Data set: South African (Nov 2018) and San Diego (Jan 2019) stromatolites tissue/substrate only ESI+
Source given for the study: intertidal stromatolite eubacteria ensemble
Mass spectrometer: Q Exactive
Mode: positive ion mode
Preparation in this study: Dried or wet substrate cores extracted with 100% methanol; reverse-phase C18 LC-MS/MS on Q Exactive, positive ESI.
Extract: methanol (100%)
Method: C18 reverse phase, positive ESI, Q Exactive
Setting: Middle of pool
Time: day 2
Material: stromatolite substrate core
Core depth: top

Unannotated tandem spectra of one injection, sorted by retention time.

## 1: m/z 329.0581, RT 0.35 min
97.0285[100]
104.9681[2]
138.9733[3]
160.9938[1]
164.9893[2]
194.9999[9]
218.9994[1]
237.0103[27]
311.0434[1]
329.0577[56]

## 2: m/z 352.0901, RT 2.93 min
235.9948[7]
247.9947[30]
265.0212[100]
307.0317[55]

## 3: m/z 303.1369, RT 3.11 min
138.0912[2]
201.1012[2]
212.1059[4]
214.1215[3]
215.0812[4]
215.1169[2]
226.0851[1]
228.0880[3]
229.0964[4]
229.1333[14]
240.1009[3]
242.1040[3]
243.1129[26]
257.1284[91]
259.1429[3]
260.0939[2]
275.1151[2]
285.1233[100]

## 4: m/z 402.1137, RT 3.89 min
196.0488[2]
311.0912[7]
324.0984[1]
338.1149[43]
339.1229[16]
379.1425[1]
387.0908[3]
402.1131[100]

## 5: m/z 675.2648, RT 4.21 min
244.8414[5]
445.5307[5]
497.1817[17]
527.4092[5]
578.1076[5]
616.2180[7]
643.2422[10]
644.2431[22]
657.2519[16]
675.2653[100]

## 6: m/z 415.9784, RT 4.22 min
121.9243[5]
160.8697[5]
168.0445[10]
233.0830[21]
246.9242[6]
260.0704[9]
261.0782[25]
276.3046[6]
288.0648[9]
324.7290[5]
415.9782[100]

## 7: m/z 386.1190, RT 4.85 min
84.0809[14]
386.1183[100]

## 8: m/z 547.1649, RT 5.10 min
107.0490[1]
112.0907[1]
246.0890[1]
369.1407[1]
380.1294[1]
383.1183[2]
384.1251[1]
385.1304[1]
396.1258[3]
397.1337[13]
398.1422[16]
399.1265[2]
401.1265[2]
412.1209[2]
413.1282[2]
425.1281[3]
426.1324[2]
473.1646[3]
474.1700[1]
489.1578[2]
490.1689[7]
491.1752[45]
501.1595[2]
502.1639[3]
518.1589[8]
519.1702[87]
547.1640[100]

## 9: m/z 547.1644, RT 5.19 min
88.0711[1]
135.8478[1]
189.8483[2]
234.9895[2]
266.1221[1]
267.0013[1]
270.8506[1]
275.3417[2]
313.2696[2]
329.1773[2]
343.2251[2]
383.1251[2]
385.2025[2]
397.1329[10]
398.1410[12]
399.1257[2]
401.1251[2]
405.0974[1]
425.1277[3]
473.2240[2]
490.1665[7]
491.1759[36]
502.1658[2]
518.1599[9]
519.0906[3]
519.1699[74]
547.1637[100]

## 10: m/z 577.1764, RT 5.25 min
140.0680[8]
481.7934[5]
490.1651[8]
517.1559[9]
518.1629[10]
534.1576[100]
545.1508[8]
546.1571[16]
549.1820[74]
577.1746[60]

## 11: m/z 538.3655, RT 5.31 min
140.0683[43]
341.3014[1]
417.2975[100]
421.2920[2]
435.3087[15]
451.3007[15]
538.3693[33]

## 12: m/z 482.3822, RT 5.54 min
379.3184[31]
395.3133[100]
482.3817[32]

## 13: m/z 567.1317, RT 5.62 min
78.9061[4]
98.1374[4]
138.1463[4]
273.2239[4]
495.2758[13]
521.2901[10]
523.2692[25]
549.2862[44]
567.1322[100]

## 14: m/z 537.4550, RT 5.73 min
118.9716[4]
120.9873[19]
133.9950[5]
135.9487[4]
144.9876[5]
202.9927[4]
210.9554[4]
285.9325[5]
326.9868[5]
348.0857[4]
361.2690[31]
450.3269[13]
477.2851[4]
519.2839[13]
537.4503[100]

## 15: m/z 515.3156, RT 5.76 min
81.0702[3]
220.7992[3]
236.1497[13]
237.1525[8]
311.8959[2]
339.2872[43]
385.3354[3]
497.4041[6]
515.3212[100]

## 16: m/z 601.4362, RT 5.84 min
110.1294[5]
186.1181[4]
196.9848[4]
201.1577[5]
311.1909[8]
313.2051[6]
325.2057[23]
327.2192[26]
337.2044[8]
339.2203[19]
343.2151[6]
393.2687[6]
397.2656[5]
407.8885[4]
535.4030[7]
537.4199[5]
553.4111[20]
555.4298[100]
601.4366[14]

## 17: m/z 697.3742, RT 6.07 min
104.9924[20]
156.9888[6]
159.0021[6]
160.9827[33]
342.7419[7]
358.1689[6]
389.3011[19]
485.8711[6]
503.3326[8]
547.3228[60]
657.7977[8]
697.3763[100]

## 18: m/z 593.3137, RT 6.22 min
78.9028[2]
91.8695[2]
100.9293[2]
142.1542[2]
159.0278[73]
243.9577[2]
320.2092[2]
331.2210[4]
358.0339[2]
431.2780[100]
593.3130[84]

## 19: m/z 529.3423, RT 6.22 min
208.0006[14]
236.1490[27]
277.1579[17]
289.9687[16]
331.2238[27]
353.3023[100]
366.9356[16]

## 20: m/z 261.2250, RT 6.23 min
85.1014[19]
261.2248[100]

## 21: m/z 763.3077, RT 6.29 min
91.8639[5]
175.2150[4]
241.7904[5]
263.0823[100]
264.0907[13]
393.1482[51]
412.1251[4]

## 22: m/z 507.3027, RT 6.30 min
97.0285[100]
104.9683[3]
115.0389[1]
122.9787[2]
138.9736[2]
152.0569[5]
164.9897[6]
176.9899[1]
194.9996[28]
218.9991[4]
237.0102[13]
489.2924[2]
507.3024[82]

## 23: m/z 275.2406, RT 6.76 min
85.1013[17]
138.0347[6]
275.2404[100]

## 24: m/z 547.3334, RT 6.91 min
83.0494[5]
83.0859[1]
104.9680[2]
111.0441[100]
122.9779[1]
136.9940[2]
194.9996[31]
251.0260[21]
269.0364[100]
547.3325[4]

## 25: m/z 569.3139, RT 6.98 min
95.0103[5]
106.9947[2]
158.9757[4]
196.9548[3]
216.9815[15]
227.0017[3]
273.0078[4]
277.1953[2]
289.0023[12]
345.7270[2]
443.8621[2]
506.8000[2]
569.3156[100]

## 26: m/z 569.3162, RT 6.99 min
84.0596[2]
95.0104[4]
149.0207[2]
158.9761[2]
196.9549[2]
216.9816[14]
259.8883[2]
273.0072[4]
287.2665[2]
289.0030[16]
291.0197[3]
328.8774[2]
407.2526[2]
521.1025[2]
569.3157[100]

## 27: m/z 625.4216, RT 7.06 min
110.8418[3]
139.0940[3]
173.0015[3]
191.1039[6]
259.1310[4]
265.0108[3]
268.7491[3]
274.1538[13]
344.6860[3]
471.3231[14]
578.5436[4]
625.4213[100]

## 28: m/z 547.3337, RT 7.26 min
81.0455[2]
83.0491[3]
90.0901[2]
111.0441[99]
132.1347[2]
194.9994[24]
251.0260[19]
269.0363[100]
337.7110[2]
392.1776[2]
396.1259[2]
472.1272[2]
532.6008[2]
547.3314[4]

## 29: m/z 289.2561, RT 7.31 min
85.1014[22]
90.9765[13]
165.1274[3]
220.9348[3]
289.2560[100]

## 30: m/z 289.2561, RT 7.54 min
85.1013[21]
90.9769[12]
184.8672[3]
220.9348[5]
289.2561[100]

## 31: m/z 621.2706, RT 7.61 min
109.9760[5]
110.8550[4]
447.2220[6]
489.9329[4]
511.1399[5]
533.2529[16]
551.5595[5]
561.2485[36]
593.2708[7]
621.2703[100]

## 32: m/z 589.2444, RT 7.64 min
355.9314[2]
457.2396[9]
483.2198[4]
484.2311[5]
485.2331[12]
486.2437[3]
498.2058[3]
513.2294[17]
529.2244[7]
545.2523[9]
589.2445[100]

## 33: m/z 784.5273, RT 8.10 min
117.0924[4]
131.1245[4]
365.6860[5]
576.6254[5]
579.1200[5]
594.4719[5]
636.4843[6]
654.4963[6]
676.3486[5]
693.5031[9]
695.5162[18]
749.4949[8]
767.5023[16]
784.5289[100]

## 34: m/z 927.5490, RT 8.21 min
455.1698[2]
469.1511[1]
499.2021[2]
500.2050[1]
512.2040[1]
514.2259[2]
525.2128[2]
526.1880[2]
529.2075[10]
543.2238[2]
556.1974[2]
558.2087[2]
571.2192[100]
588.2226[3]
589.2296[16]
599.2119[3]
602.2036[1]
612.2446[2]
617.2258[4]
631.2408[13]
634.2294[2]
649.2514[15]

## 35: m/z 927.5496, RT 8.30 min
286.8067[4]
499.2003[6]
529.2075[14]
556.5892[4]
558.2095[13]
571.2192[100]
588.2231[11]
589.2284[17]
617.2245[16]
631.2416[23]
649.2518[57]
761.4836[5]

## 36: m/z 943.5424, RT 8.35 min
105.9176[5]
201.1573[6]
292.1563[6]
356.8365[6]
499.1992[9]
542.1819[9]
615.2063[41]
632.2482[39]
633.2230[8]
647.2332[100]
665.2464[19]
672.3087[7]
912.9758[6]

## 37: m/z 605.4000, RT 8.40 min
109.1017[2]
142.9387[19]
270.1816[2]
283.1687[2]
295.1657[8]
308.1762[2]
312.1696[2]
325.1808[2]
513.3353[3]
531.3244[7]
534.2648[4]
568.5460[2]
587.3868[16]
605.3985[100]

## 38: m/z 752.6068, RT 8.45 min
76.8806[3]
81.0699[4]
90.9085[3]
95.0853[3]
100.0759[5]
118.0863[37]
124.1370[4]
173.9813[3]
252.1443[100]
390.3988[3]
393.3318[6]
436.3803[4]
454.3889[6]
470.3509[16]
488.3567[16]
498.3790[36]
516.3892[47]
572.4718[4]
612.6703[3]
659.6245[4]
752.6052[100]

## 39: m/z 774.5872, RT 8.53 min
84.9485[5]
91.8699[8]
140.0683[73]
184.0736[22]
228.2276[6]
270.3408[6]
349.2735[6]
389.2658[10]
417.2983[19]
653.5120[100]
657.5047[7]
687.5196[18]
712.5762[14]
774.5844[46]

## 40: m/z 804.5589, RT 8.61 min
85.0284[5]
114.1290[3]
142.1231[3]
349.1981[20]
453.1051[3]
461.2509[10]
502.2679[3]
717.4905[100]
730.5194[6]
804.5554[19]

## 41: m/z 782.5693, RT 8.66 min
144.1019[6]
146.9823[6]
159.8892[5]
184.0740[6]
236.1491[56]
313.2375[6]
456.3685[16]
472.3159[6]
474.3806[28]
641.4849[6]
693.5355[18]
750.5554[44]
765.5215[9]
782.5624[100]

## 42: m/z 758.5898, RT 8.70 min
85.0284[3]
86.0964[5]
113.0596[7]
184.0729[14]
223.8306[2]
389.2677[6]
592.3527[3]
671.5220[100]
684.5547[20]
758.5913[58]

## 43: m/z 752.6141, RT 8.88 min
82.8940[3]
95.0857[4]
97.8732[4]
114.9727[4]
118.0863[28]
132.8771[4]
216.1222[5]
252.1441[100]
345.1417[5]
392.3729[4]
426.3556[5]
454.3882[5]
470.3448[12]
488.3597[13]
498.3760[23]
516.3895[37]
576.4976[9]
601.2410[4]
752.6147[100]

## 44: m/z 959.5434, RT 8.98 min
78.8857[4]
444.2133[20]
545.2096[6]
563.2114[18]
564.1907[6]
575.2068[13]
576.1985[12]
579.2074[9]
589.1946[42]
598.1371[6]
606.2204[8]
607.2029[90]
621.2170[14]
639.2302[100]
648.2342[10]
649.2325[24]
681.2407[34]

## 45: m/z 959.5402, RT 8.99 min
173.8331[4]
221.7459[4]
444.2132[15]
492.2110[6]
545.2033[7]
563.2117[14]
565.1921[6]
576.2069[13]
589.1912[44]
607.2025[85]
621.2206[19]
638.4272[5]
639.2289[100]
649.2314[20]
681.2377[21]

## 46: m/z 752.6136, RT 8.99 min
76.1078[4]
100.0759[5]
118.0864[29]
144.1014[4]
236.1506[7]
252.1443[100]
326.0953[4]
426.3539[5]
454.3932[4]
470.3461[17]
488.3587[14]
498.3776[26]
516.3898[55]
576.4949[10]
752.6128[96]

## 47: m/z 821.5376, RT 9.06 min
93.0316[3]
108.0850[3]
148.9328[3]
151.0431[4]
245.1467[4]
293.8882[4]
347.2199[33]
367.3355[4]
456.3514[4]
497.3097[11]
821.5369[100]

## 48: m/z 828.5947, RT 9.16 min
85.0285[4]
86.1022[2]
113.0598[3]
157.9770[2]
162.2063[2]
347.2193[33]
459.2718[4]
587.4270[6]
725.5261[3]
741.5265[100]
828.5936[17]

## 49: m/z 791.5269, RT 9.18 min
313.2765[5]
497.3095[28]
500.2874[5]
535.2868[11]
610.9164[5]
791.5273[100]

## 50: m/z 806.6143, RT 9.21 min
95.0853[3]
97.1011[3]
113.0608[3]
144.1017[16]
162.1129[5]
184.0729[7]
208.2301[4]
236.1492[82]
236.1721[5]
289.2160[5]
475.6956[4]
482.3845[13]
500.3947[31]
506.3486[10]
524.3571[30]
739.8904[4]
788.6020[100]

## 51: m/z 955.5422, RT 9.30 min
92.8716[2]
235.9628[2]
249.9431[2]
513.1769[53]
523.1575[41]
551.1951[6]
555.1874[100]
567.1865[3]
572.1908[38]
573.1943[5]
595.1799[4]
609.1979[6]
627.2089[75]
645.1216[4]
645.2202[37]
650.9847[2]
677.2469[16]
955.5313[3]
